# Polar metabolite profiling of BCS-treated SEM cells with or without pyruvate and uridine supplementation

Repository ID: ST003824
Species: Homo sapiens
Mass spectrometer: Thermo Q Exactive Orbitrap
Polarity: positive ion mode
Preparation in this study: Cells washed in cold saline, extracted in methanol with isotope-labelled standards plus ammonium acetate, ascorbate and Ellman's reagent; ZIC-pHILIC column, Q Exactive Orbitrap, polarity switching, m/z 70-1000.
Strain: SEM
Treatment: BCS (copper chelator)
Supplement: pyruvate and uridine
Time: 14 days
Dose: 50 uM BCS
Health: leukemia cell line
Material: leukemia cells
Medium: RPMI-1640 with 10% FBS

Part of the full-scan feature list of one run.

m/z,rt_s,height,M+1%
130.164,17,4.3e4,-
241.179,25,3.7e4,-
237.195,49,4.8e5,-
126.091,49,3.7e4,-
238.199,59,7.8e4,-
182.190,67,2.4e5,15
146.980,70,1.2e5,-
199.216,71,5.4e4,-
211.180,76,4.9e4,-
250.177,88,3.8e4,-
179.125,96,1.7e5,-
219.056,104,5.9e4,-
385.272,105,5.5e5,36
241.059,105,4.9e5,-
884.535,105,3.3e5,-
339.287,105,3.2e5,-
909.540,105,2.0e5,-
387.288,105,1.8e5,-
243.054,105,1.7e5,-
864.562,105,1.4e5,-
575.500,105,1.4e5,-
810.520,105,1.3e5,-
603.533,107,5.1e5,45
885.540,107,4.9e5,72
901.338,107,3.4e5,-
87.839,107,3.3e5,-
100.509,107,2.8e5,-
932.616,107,2.8e5,-
280.262,107,2.6e5,-
930.600,107,2.3e5,-
876.550,107,2.2e5,-
930.420,107,2.2e5,-
655.561,107,2.0e5,-
653.546,107,2.0e5,-
943.410,107,1.9e5,-
865.569,107,1.9e5,66
657.298,107,1.5e5,-
928.585,107,1.4e5,-
748.516,108,4.9e5,74
672.268,108,4.9e5,-
